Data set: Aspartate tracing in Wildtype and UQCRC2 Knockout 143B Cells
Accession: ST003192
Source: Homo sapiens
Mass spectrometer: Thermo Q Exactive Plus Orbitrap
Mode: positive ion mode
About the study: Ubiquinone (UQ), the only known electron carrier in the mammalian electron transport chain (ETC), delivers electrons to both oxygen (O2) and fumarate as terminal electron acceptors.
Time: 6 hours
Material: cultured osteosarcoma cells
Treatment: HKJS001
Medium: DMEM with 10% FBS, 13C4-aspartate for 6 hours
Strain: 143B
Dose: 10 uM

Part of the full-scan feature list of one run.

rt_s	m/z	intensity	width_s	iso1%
723	113.107	1.7e6	31	-
725	114.091	6.8e5	32	-
728	157.079	6.5e5	6	-
728	185.110	2.6e5	6	-
729	171.149	7.5e6	9	-
732	123.055	4.0e6	28	-
734	118.086	1.1e6	38	-
738	171.149	7.8e6	19	-
738	131.085	8.9e5	76	-
738	119.086	5.1e5	23	-
739	88.076	9.9e6	29	-
739	74.097	8.8e6	35	-
741	215.153	2.7e5	10	18
753	88.076	9.7e6	17	-
753	74.097	8.5e6	9	-
753	113.107	1.8e6	32	-
753	246.181	7.3e5	19	12
756	147.113	3.6e6	20	7
756	130.086	2.6e6	20	-
756	119.086	5.3e5	16	-
757	84.081	1.3e6	23	6
761	113.107	1.7e6	12	-
763	104.107	6.0e5	10	-
766	304.066	3.0e5	15	15
767	322.076	1.6e6	16	13
767	215.154	8.8e5	6	-
767	344.058	8.2e5	15	12
767	114.091	6.7e5	15	-
767	119.086	4.9e5	10	-
767	157.079	3.9e5	7	-
767	367.134	3.4e5	13	19
773	88.076	1.0e7	12	-
773	149.023	1.6e6	90	-
773	119.086	5.1e5	6	-
776	88.076	9.2e6	7	-
777	171.149	8.1e6	39	-
779	123.055	4.2e6	36	-
779	119.086	5.7e5	6	-
785	137.065	2.9e5	20	-
786	114.091	7.2e5	26	-
788	137.071	3.8e7	20	-
788	74.097	8.8e6	6	-
789	175.119	1.2e7	23	7
789	119.086	5.7e5	32	-
789	90.092	4.7e5	282	-
790	137.076	2.7e5	36	-
792	138.074	3.2e6	36	4
792	118.086	1.2e6	44	-
792	215.154	1.1e6	6	15
792	104.107	4.4e5	9	-
792	91.055	3.4e5	275	-
792	94.065	2.8e5	39	-
793	74.097	9.0e6	10	-
796	137.066	2.6e5	33	-
799	74.097	9.0e6	7	-
799	149.023	1.6e6	99	-
805	113.107	1.8e6	55	-
806	88.076	9.9e6	16	-
806	215.154	1.1e6	6	15
806	157.079	6.5e5	6	-
806	75.100	4.4e5	26	-
806	185.111	3.4e5	6	-
811	118.086	9.3e5	12	-
822	74.097	8.7e6	16	-
822	171.149	7.8e6	7	-
824	88.076	1.0e7	23	5
825	215.154	4.0e5	6	-
825	157.079	3.5e5	6	-
831	74.097	8.6e6	18	-
836	114.091	7.2e5	7	-
837	171.149	7.9e6	29	-
837	119.086	6.0e5	28	-
843	88.076	1.0e7	13	-
844	157.079	3.2e5	15	-
844	215.153	2.9e5	7	-
847	114.091	7.4e5	19	-
850	113.107	1.8e6	19	-
855	74.097	8.6e6	23	-
863	171.149	8.0e6	16	-
875	88.076	1.1e7	31	-
876	74.097	9.9e6	15	5
876	118.086	1.1e6	20	-
879	119.086	6.4e5	54	-
881	171.149	7.7e6	15	-
887	74.097	8.6e6	4	-
897	74.097	9.6e6	20	-
897	171.149	7.7e6	16	-
903	114.091	8.2e5	32	-
904	157.079	8.7e5	6	-
904	185.111	3.7e5	6	-
904	215.154	3.6e5	12	-
907	119.086	6.3e5	18	-
910	113.107	2.0e6	71	-
910	118.086	1.1e6	36	-
916	88.076	1.1e7	22	-
916	74.097	1.0e7	23	-
925	157.079	5.1e5	6	-
925	215.154	4.3e5	6	12
925	185.111	2.6e5	6	-
927	114.091	7.8e5	23	-
929	88.076	1.1e7	6	-
929	113.107	2.0e6	6	-
936	171.149	7.8e6	16	-
936	114.091	7.9e5	18	-
938	113.107	2.0e6	22	-
939	88.076	1.1e7	20	-
945	119.086	6.4e5	54	-
955	88.076	1.1e7	31	-
955	113.107	2.0e6	18	-
967	157.079	9.7e5	6	-
967	215.154	4.6e5	6	-
967	185.111	4.3e5	6	-
979	171.149	7.9e6	18	-
981	74.097	9.8e6	12	-
986	171.149	7.9e6	7	-
